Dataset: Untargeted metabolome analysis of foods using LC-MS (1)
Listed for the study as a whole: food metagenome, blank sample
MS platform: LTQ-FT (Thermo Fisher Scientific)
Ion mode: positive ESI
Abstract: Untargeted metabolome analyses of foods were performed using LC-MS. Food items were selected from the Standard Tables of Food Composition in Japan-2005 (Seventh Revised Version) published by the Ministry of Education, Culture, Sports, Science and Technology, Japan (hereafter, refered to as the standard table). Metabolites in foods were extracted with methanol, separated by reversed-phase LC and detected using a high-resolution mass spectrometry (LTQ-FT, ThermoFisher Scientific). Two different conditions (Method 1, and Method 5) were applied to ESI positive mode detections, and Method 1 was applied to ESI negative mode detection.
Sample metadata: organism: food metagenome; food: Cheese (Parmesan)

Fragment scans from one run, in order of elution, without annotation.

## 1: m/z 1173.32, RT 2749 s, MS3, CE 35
high, 40-100%: 1152.5823, 1119.3538, 1068.8114, 1006.6204, 1066.7766, 956.2802, 1126.7830 | mid, 10-40%: 791.9366, 1124.5300, 1080.3793, 804.1083, 760.4672, 1095.5441, 1104.1965, 698.5785, 1158.2460, 1136.1783, 1097.7443, 485.4813, 939.7711, 825.4689, 707.2534, 615.1713, 1085.9585, 1106.8542 | low, 0-10%: 724.6670, 745.1186, 1130.0491, 972.4714, 1118.6476, 777.6016

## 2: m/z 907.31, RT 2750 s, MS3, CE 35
high, 40-100%: 761.9503, 530.6085, 478.3265, 793.1566, 878.3334, 895.7360 | mid, 10-40%: 464.9354, 659.7838, 560.0825, 753.9326, 550.0780, 890.1548, 473.8063, 835.8616, 351.4000, 733.6686, 824.3879, 563.1102, 880.5350, 591.6246, 709.4647 | low, 0-10%: 795.6733, 527.8118, 450.0955, 598.6632, 435.1991

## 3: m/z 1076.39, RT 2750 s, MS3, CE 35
high, 40-100%: 989.8492, 985.9510, 1064.5752, 1063.3676 | mid, 10-40%: 649.6398, 755.6624, 1058.6423, 885.0300, 997.8112, 357.4410, 779.7431, 1051.5079, 719.2122, 892.5422 | low, 0-10%: 955.6650, 435.3792, 877.9005, 312.9574

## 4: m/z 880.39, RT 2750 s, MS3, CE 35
high, 40-100%: 714.9197, 763.8823, 772.9948, 707.8174, 774.9262, 860.9543, 508.1078 | mid, 10-40%: 670.7114, 672.4686, 765.6061, 279.4172, 867.1869, 634.1768, 826.8760, 793.2479, 742.5195, 644.4564, 615.1725, 307.7458, 664.6782, 542.6948, 646.4558, 854.2475, 386.2778, 801.0411, 630.6901, 740.6616, 650.3030, 766.5134, 818.1419, 852.5099, 535.7020, 746.5582 | low, 0-10%: 590.6597, 859.8995, 871.0631

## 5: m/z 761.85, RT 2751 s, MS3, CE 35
high, 40-100%: 627.9722, 480.5511 | mid, 10-40%: 452.6928, 577.2023, 752.7592, 579.1978, 364.9592, 628.6237, 744.9300, 337.0464, 521.7906, 744.2265, 419.3328, 645.5523, 548.9473, 530.6852, 550.5552 | low, 0-10%: 481.4272, 531.5215, 284.2451, 549.9088, 465.2748, 566.4376, 733.1675, 367.4433, 512.5976, 646.6898, 339.4991, 398.9267, 619.6074, 532.3264

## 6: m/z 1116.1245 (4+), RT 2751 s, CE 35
high, 40-100%: 1344.5951, 896.8441 | mid, 10-40%: 888.2941, 1050.8979, 1774.9261, 1345.4869, 1047.6226, 1025.7095, 1776.0311, 1951.0388, 1319.4900, 828.7848, 1944.4500, 879.3540 | low, 0-10%: 1206.8691, 1989.3890, 757.3343, 1401.0214, 1322.8408, 1026.4963, 1403.9432, 1032.7401, 891.0153, 1296.0847, 879.9897, 1076.0062, 1911.8944, 865.6298, 1978.0276, 1656.0352, 1918.9772, 934.5416, 1198.6399, 1046.6359, 1983.9174, 874.1235

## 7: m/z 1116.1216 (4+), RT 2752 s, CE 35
high, 40-100%: 1344.6018, 896.7354, 1989.4125, 888.2367 | mid, 10-40%: 897.4342, 1050.9683, 1988.5291, 1982.0104, 1345.4132, 1774.9675, 1996.6566, 828.7642, 1931.9076, 1047.7910, 1776.0187, 1985.6737, 1991.9552, 1319.9518, 1884.5895, 1976.5680, 879.4073, 1319.1667, 1025.6976, 1206.9459 | low, 0-10%: 1981.0291, 1026.4286, 1996.0046, 1046.5706, 757.2143, 1296.2413, 891.1072, 880.2422, 1945.7206, 1946.4954, 1984.7206, 1400.7972

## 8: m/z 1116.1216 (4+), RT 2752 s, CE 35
high, 40-100%: 1344.5323, 896.6984, 1993.4745 | mid, 10-40%: 888.1495, 1990.5116, 1050.7830, 1774.9266, 1974.1493, 1025.8037, 1047.3708, 1972.5305, 828.7009, 1319.3276 | low, 0-10%: 879.4666, 1946.5275, 1997.8387, 1400.6686, 1775.9890, 1032.7483, 1984.3674, 1191.0364, 1206.9200, 1403.7999, 1322.6520, 756.9948, 1335.4055, 1983.1410, 1655.8667, 1076.1730, 1996.7463, 1934.9347, 1295.8988, 874.1915, 1933.6823, 1991.6901, 1947.2927

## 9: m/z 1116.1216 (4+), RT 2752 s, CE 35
high, 40-100%: 1344.6907, 1990.1237, 896.7568, 1345.5416, 888.2971 | mid, 10-40%: 1051.0913, 897.3939, 1977.8273, 1988.0297, 1776.0043, 1774.9266, 1938.6428, 1871.9318, 1026.1465, 1047.6750, 1994.8796, 1319.6189, 889.2605, 1984.8230 | low, 0-10%: 879.5669, 1991.6432, 828.6158, 1401.2157, 1207.4771, 1886.5668, 890.7791, 1335.7882, 1048.3162, 831.4066, 1777.0785, 1953.1249, 829.2751, 757.2238, 1656.0739, 1198.6494, 1949.0765

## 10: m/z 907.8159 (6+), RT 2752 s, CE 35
high, 40-100%: 880.3685, 1173.3085, 761.7532 | mid, 10-40%: 1118.7520, 1211.1024, 995.7847, 825.7561, 963.8116, 1038.5066, 1076.2319, 1119.4016, 733.2441, 807.4772, 981.3251, 1996.0592, 949.1977, 817.1620, 1985.7487, 779.1336, 1109.2319, 839.5866, 928.5338, 1045.7559, 1045.1121, 984.0443, 1999.0306 | low, 0-10%: 1042.7595, 1961.8676, 1984.7662, 1950.2350, 720.4162, 1989.3899, 1957.9469, 762.7886, 889.8275, 929.4688

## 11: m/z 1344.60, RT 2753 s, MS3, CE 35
high, 40-100%: 1032.6851 | mid, 10-40%: 933.7238, 1271.3726, 1055.7926, 1004.6431, 1076.1884, 1280.7737, 638.7101, 620.3926, 1014.5680, 1033.8440, 834.6539, 1015.8790, 1326.4614, 970.7405, 905.7556 | low, 0-10%: 1313.9395, 1317.3715, 986.5413, 750.2746, 1247.0310, 927.4365, 541.2555, 1272.0637, 1322.3561, 836.7490, 1105.4062, 733.5529, 917.7999, 935.6808, 1074.1903, 714.5727, 1262.6572, 913.5061, 934.7421, 977.6958

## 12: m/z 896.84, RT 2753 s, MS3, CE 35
high, 40-100%: 828.8204 | low, 0-10%: 583.3783, 878.2746, 537.5888, 829.7213, 834.4240, 819.8512, 765.1082, 820.8204, 528.5554

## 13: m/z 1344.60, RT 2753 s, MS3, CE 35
high, 40-100%: 1032.6053, 1271.4834 | mid, 10-40%: 1073.9001, 1280.7114, 638.3503, 1326.4873, 934.4792, 933.4603, 620.3339, 1014.7886, 1247.4307, 1076.3000, 905.6266, 834.6465, 1262.4535, 997.4775, 1313.4088, 1033.6791, 1015.7898 | low, 0-10%: 916.5890, 1074.6769, 1201.3022, 1005.1711, 1322.5261, 692.7279, 719.5869, 847.1943, 956.9980, 537.2709, 603.5574, 909.7417, 945.7523, 576.3396, 1038.2642, 608.3620, 737.3986

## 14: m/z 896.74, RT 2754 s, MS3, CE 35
high, 40-100%: 828.5775, 829.2789 | mid, 10-40%: 583.4937, 819.9854 | low, 0-10%: 537.7305, 682.6796, 834.7366, 638.5331, 584.5412, 765.0975, 620.4175, 681.7796, 856.6959, 835.6996, 365.4531, 593.0594, 756.2095, 413.4074, 467.7150, 744.8605, 847.7441, 764.4034, 468.4521, 746.3062, 718.5558, 614.0494, 820.8489, 878.3289, 458.6212, 461.3568, 576.7540, 736.7778

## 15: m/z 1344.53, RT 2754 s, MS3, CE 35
high, 40-100%: 1032.5739, 1014.8049 | mid, 10-40%: 1271.2275, 933.4841, 1073.8097, 1326.5964, 620.7947, 1322.3799, 748.4928, 1033.6479, 1247.1575, 996.7954, 1185.9865, 1280.4240, 1315.2349, 619.9879, 625.4048 | low, 0-10%: 638.3431, 1263.1610, 915.8221, 1254.0856, 688.8450, 1323.2871, 707.4023, 834.6100, 1262.2684, 1202.4236, 1139.3356, 1055.7178, 836.5156, 979.7793, 935.6744, 737.6951, 557.6086, 1201.2013, 1195.6530

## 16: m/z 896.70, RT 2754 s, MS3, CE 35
high, 40-100%: 828.6415 | mid, 10-40%: 583.4449 | low, 0-10%: 819.8530, 537.4908, 592.2621, 755.9226, 834.5054, 725.6869, 624.0928, 878.1960, 555.4290, 593.3943, 584.4720, 829.4443, 395.6131, 847.7294, 613.0254, 467.4653, 696.5963

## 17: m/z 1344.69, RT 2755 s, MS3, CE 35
high, 40-100%: 1032.5829, 1033.4985 | mid, 10-40%: 1322.8359, 1073.4316, 1326.6726, 1271.4120, 933.6378, 1014.5210, 1015.9376, 834.5555, 908.5643, 1195.6091, 620.7347, 1264.4181, 1270.8069, 1129.4431 | low, 0-10%: 997.9117, 915.5127, 1280.9751, 1169.0181, 1262.6414, 1261.7814, 1327.4417, 1295.7369, 1282.9873, 986.8462, 816.5714, 1294.1283, 748.7490, 1201.6409, 730.3684, 583.2562, 988.7411, 1257.5780, 613.4341, 931.8761

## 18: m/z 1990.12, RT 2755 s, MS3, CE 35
high, 40-100%: 1963.5498, 1965.1082, 1955.3032, 1968.1211, 1965.8831, 1908.0320 | mid, 10-40%: 1929.8215, 1984.8511, 1960.6653, 1973.3130, 1969.9558, 1958.6262, 1954.1042, 1971.5974, 1921.3787, 1902.0820, 1981.9580, 1986.2908, 1932.7227, 1808.1860, 1915.4570, 1956.1128, 1976.2288, 1959.8416 | low, 0-10%: 1698.3057, 1927.4680, 1894.8638, 1924.3733, 1934.8743, 1950.5530, 1968.8667, 1809.2820, 1861.3799, 1948.4146, 1982.5662, 1878.2275

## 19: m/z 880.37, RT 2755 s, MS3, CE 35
high, 40-100%: 817.1927, 671.4570, 630.2001, 860.6291, 793.6819 | mid, 10-40%: 829.0258, 854.4346, 773.5328, 815.6210, 819.4522, 794.6717, 797.6106, 451.3143, 672.0937, 779.8555, 641.9720, 796.6544, 750.5294, 764.6507, 611.7186, 855.1817, 277.1446, 841.5961, 389.4108, 665.7336, 865.3896, 568.4688, 595.0909, 673.9766, 488.5463 | low, 0-10%: 792.7766, 650.4416, 579.5209, 664.3530, 693.7518, 584.7164

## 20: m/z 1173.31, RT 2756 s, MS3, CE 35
high, 40-100%: 876.6758, 1139.7340, 1158.4496, 969.6757, 1129.4142, 1157.7393, 1070.7632, 1103.4653, 1149.6558, 1139.0547, 1080.6388 | mid, 10-40%: 769.6617, 961.7572, 788.4293, 964.9150, 1119.0415, 933.2648, 1016.5624, 602.4897, 730.2792, 1100.5955, 1044.5317, 972.6528, 1049.6733, 999.6116, 734.6658, 577.7511, 940.2131, 1076.0397, 905.5294, 526.2896 | low, 0-10%: 825.6354

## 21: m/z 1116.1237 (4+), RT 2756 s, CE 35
high, 40-100%: 1344.5958, 896.8357 | mid, 10-40%: 888.3203, 1774.9827, 1971.6863, 1050.8560, 1047.6128, 1976.8932, 1025.8352, 1345.4899, 1989.0754, 828.7446, 1775.9509, 1906.9523, 1319.3617 | low, 0-10%: 879.4248, 1957.3195, 1400.7833, 1206.7969, 757.1881, 1986.5629, 1938.1619, 1962.6019, 1999.6493, 1322.6240, 1656.0396, 1936.0881, 1296.0291, 1987.1962, 1990.4611, 1973.8444, 1076.2964, 1982.7815, 1046.3782, 1403.9651, 1198.0127

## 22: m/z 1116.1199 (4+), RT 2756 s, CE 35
high, 40-100%: 1344.6943, 896.9714, 888.4984 | mid, 10-40%: 1345.5857, 1051.0979, 1774.9060, 1993.5784, 828.8059, 1026.2338, 1319.5511, 1963.1359, 1775.8995, 1047.3959, 1025.6040 | low, 0-10%: 1957.9783, 1206.9366, 1946.9037, 1048.0090, 879.3422, 757.2065, 1968.8488, 1776.9391, 1404.0077, 1990.6815, 1296.0298, 1967.8766, 1335.6621, 890.8546, 1655.8973, 880.1694, 1092.1912, 1323.0027, 1075.9121, 1981.4061, 887.7795, 1916.2037

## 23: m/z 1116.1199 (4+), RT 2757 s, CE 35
high, 40-100%: 1344.5487, 896.7113 | mid, 10-40%: 888.1172, 1774.9088, 1986.2006, 1050.7847, 1953.1086, 828.6992, 1346.0802, 1047.4502, 1025.7430, 1932.9894, 1972.5134, 1048.8246 | low, 0-10%: 1322.7623, 879.2977, 1319.2272, 1400.7462, 1655.8643, 1335.5021, 1885.7535, 1959.8802, 1295.8723, 1904.6539, 1032.6259, 1347.0540, 1975.8671, 1924.4327, 1206.6527, 1395.1896, 757.0361, 1775.8889, 1884.6510, 829.8400, 1404.0084, 1978.4060

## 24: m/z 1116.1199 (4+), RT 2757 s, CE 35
high, 40-100%: 896.9817, 1344.6698, 1345.5619, 888.2764 | mid, 10-40%: 1051.0631, 1025.9539, 1774.8663, 1775.9476, 828.7963, 1981.9490, 1047.6968, 1319.8104, 1206.9167, 1400.9415 | low, 0-10%: 880.1449, 1999.2975, 1984.3031, 879.3452, 889.1094, 1322.6906, 757.2697, 1776.9357, 1026.7559, 1076.2711, 1967.9739, 1989.2235, 1335.9794, 1930.1985, 1048.3195, 1032.5771, 1404.5892, 890.7062, 1401.6251, 1092.3752, 1323.7736, 1296.2637

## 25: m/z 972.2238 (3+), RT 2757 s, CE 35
high, 40-100%: 896.8102 | low, 0-10%: 1344.5729, 828.7614, 1991.2228, 890.7972, 1972.7355, 1025.8687

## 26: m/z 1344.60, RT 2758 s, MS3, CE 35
high, 40-100%: 1032.4645, 1014.7618 | mid, 10-40%: 933.7269, 1033.6182, 1271.5702, 1280.6277, 1326.4963, 1025.9900, 819.4329, 1323.0543, 620.5928, 1073.7863 | low, 0-10%: 1015.6617, 617.2837, 638.7692, 904.1150, 834.5366, 675.3307, 1004.8280, 847.6049, 474.1507, 909.4967, 921.3448, 942.0098, 1055.7849, 1248.6348, 589.2003, 1322.1698, 595.6875, 1320.9263, 1186.1194, 900.7002, 749.4174, 577.0954, 897.5505, 718.7098

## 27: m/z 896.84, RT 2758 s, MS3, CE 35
high, 40-100%: 828.7477 | mid, 10-40%: 829.7086 | low, 0-10%: 584.4794, 583.5042, 820.0169, 834.5475, 638.3780, 620.3668, 755.3798, 537.6927, 417.7408, 455.5487, 878.9084, 856.6122, 602.3970, 809.5935

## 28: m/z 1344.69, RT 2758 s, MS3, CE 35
high, 40-100%: 1032.7029 | mid, 10-40%: 1271.6473, 1014.7916, 1326.7948, 933.4507, 620.6270, 1073.8169, 1033.6118, 1322.3002, 1262.5797, 834.5527, 638.2714, 1313.3879 | low, 0-10%: 1122.8756, 997.9010, 1015.8790, 674.8505, 1141.0660, 1314.9956, 1249.2554, 719.4647, 692.4913, 409.2791, 1004.8164, 652.7890, 1282.4604, 1253.6279, 594.7031, 1184.8652, 391.5119, 987.5803, 847.7065, 1118.1620, 414.3369, 762.6580, 1247.2097

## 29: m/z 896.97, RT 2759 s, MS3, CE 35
high, 40-100%: 828.8431 | mid, 10-40%: 583.3661, 537.4900, 829.7888, 820.0688 | low, 0-10%: 878.1697, 593.3006, 565.9571, 682.3748, 834.9857, 842.3323, 820.7811, 755.7565, 584.5967, 847.6819, 835.7527

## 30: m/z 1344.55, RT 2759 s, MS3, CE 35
high, 40-100%: 1032.6987, 1271.3029 | mid, 10-40%: 1322.2583, 1004.5878, 1073.6710, 1015.0902, 933.6052, 834.5704, 1326.4442, 1295.8499, 1248.0581, 638.3805, 1280.2217, 1238.5713, 1015.9839, 1262.5491, 888.8724, 1030.5883 | low, 0-10%: 1280.9290, 537.2027, 602.5061, 514.2333, 519.1506, 870.9087, 945.7069, 707.2389, 898.7985, 1039.3553, 996.9326, 785.8939, 448.1189, 915.6249, 1016.9235, 1323.1710, 1183.7831, 998.1896

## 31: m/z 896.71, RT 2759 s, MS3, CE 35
high, 40-100%: 828.5742 | mid, 10-40%: 583.5722, 537.4894, 829.3531, 455.1774 | low, 0-10%: 749.6465, 617.6573, 834.4199, 457.4808, 690.3503, 847.6655, 358.1541, 467.1712, 620.7327, 481.4385, 682.3078, 575.3986, 748.4043, 386.1367, 613.1723, 871.3746, 678.6401, 639.3836, 543.4335, 877.8219, 746.5854, 816.2358

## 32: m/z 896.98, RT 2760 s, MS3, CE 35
high, 40-100%: 828.8036 | low, 0-10%: 829.7145, 583.5313, 537.3727, 878.5156, 834.6102, 847.5737, 638.6547, 816.5563, 682.4514, 602.0948, 592.5014, 584.4969, 528.2454, 835.6616, 501.9504, 688.9780, 658.5611, 755.7435

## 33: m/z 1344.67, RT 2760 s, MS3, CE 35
high, 40-100%: 1032.6533, 1271.3645, 1326.6328 | mid, 10-40%: 1014.6760, 1262.5769, 1296.3087, 1322.6791, 1074.4724, 1280.8765, 906.0000, 1327.6667, 836.6119, 933.8845, 1033.6752, 1073.3888, 1313.5894, 835.2267, 594.4166, 1005.8113, 956.4933, 1336.1050, 915.7386, 912.3542, 392.4103, 847.6671, 537.4659, 1004.7446, 1025.7225 | low, 0-10%: 1015.7472, 1142.9929, 453.5154, 834.3336, 828.4987, 692.7634, 638.7395, 725.5387

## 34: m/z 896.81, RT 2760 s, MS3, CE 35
high, 40-100%: 828.5488 | mid, 10-40%: 829.1740, 583.3712 | low, 0-10%: 819.8017, 878.2803, 592.8842, 537.3578, 847.7089, 748.4557, 755.5124, 342.4065, 834.2379, 638.4346, 565.7455, 617.5972, 584.2364, 461.5225

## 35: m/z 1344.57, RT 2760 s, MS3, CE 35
high, 40-100%: 1014.7365, 1032.8093 | mid, 10-40%: 1280.3036, 1271.7275, 519.5769, 836.8047, 698.6628, 708.5386, 537.3008, 469.3327, 640.7322, 1326.7755, 1015.8218, 806.7055, 1073.6573, 415.1721, 1179.8374, 791.3920, 1005.8903, 1301.3950, 1190.6348, 1033.6505, 1195.6975, 574.2023, 707.5948, 916.9626, 900.5077, 915.2015, 986.7635, 620.5014, 585.2955, 719.3456, 626.4032 | low, 0-10%: 887.5753, 1096.6389, 674.5656

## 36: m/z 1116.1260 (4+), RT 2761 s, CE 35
high, 40-100%: 1344.5961, 896.7950, 888.2551 | mid, 10-40%: 1050.9460, 1049.0500, 1345.3784, 1983.8405, 1774.9646, 1346.2075, 1047.8076, 1776.0291, 1026.4180, 1025.6813, 1347.0006, 879.7523, 1319.5277, 828.5928, 757.1693, 1997.6031 | low, 0-10%: 1047.1245, 1296.0244, 1954.8009, 1076.4607, 1970.8557, 1969.9962, 1400.6145, 1322.6730, 1206.5972, 1403.9692, 829.2583, 1973.1984, 1207.2025, 1092.3467, 1032.5630, 1655.9946, 1978.2478

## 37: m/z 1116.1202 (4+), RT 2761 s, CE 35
high, 40-100%: 1344.6455, 896.9690, 888.2772 | mid, 10-40%: 1971.2664, 1345.3939, 1774.9491, 1051.1809, 1990.6298, 1775.8915, 1319.5948, 879.6913, 828.7378, 1986.0756, 1047.7919, 1026.2645, 1345.9982, 1401.0667 | low, 0-10%: 1322.7344, 1979.3959, 1347.0953, 1206.9138, 1025.5742, 889.1487, 1959.4288, 1961.8167, 890.6906, 1403.9021, 1943.3956, 1977.8226, 1984.3270, 757.2280, 1050.4746, 1296.0007, 1049.1208, 1041.7214, 1996.8958

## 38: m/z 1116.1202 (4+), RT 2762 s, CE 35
high, 40-100%: 1346.4843, 1048.7261, 1344.5778, 1345.7069, 896.6852 | mid, 10-40%: 888.2009, 1986.8650, 1959.8746, 1995.0242, 1988.3097, 1894.0026, 1047.6101, 1050.8815, 1972.0641, 829.5385, 1774.9910, 879.2017, 1998.2512 | low, 0-10%: 828.7740, 1947.3461, 830.1782, 1776.0388, 1927.2961, 1963.0364, 1319.2950, 1860.3217, 1025.5273, 830.9116, 1980.2439, 1400.8135, 653.3788, 654.5098, 1295.9884, 1322.9125, 1876.8059, 1958.6438

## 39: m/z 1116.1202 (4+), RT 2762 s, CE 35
high, 40-100%: 897.0303, 1344.6202, 1968.7516, 1345.4951, 888.2533, 1995.3961 | mid, 10-40%: 1051.1938, 1994.4955, 1985.9558, 1319.7644, 1774.8497, 828.8890, 1025.9230, 1776.0089, 1047.9326, 1958.2937, 879.7826, 1991.7522, 1401.5746 | low, 0-10%: 889.1658, 1026.7098, 1990.3127, 1050.5806, 757.2719, 1973.6639, 1206.9762, 1322.7684, 890.9235, 1921.3939, 1047.2095, 1076.0640, 1076.8438, 896.3804, 1655.9425, 1939.2137, 1335.5669

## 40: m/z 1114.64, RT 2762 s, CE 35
high, 40-100%: 1047.6375 | mid, 10-40%: 828.7672 | low, 0-10%: 653.4057, 635.3573, 636.3956, 1049.0098, 453.3689, 878.2366, 1073.8062
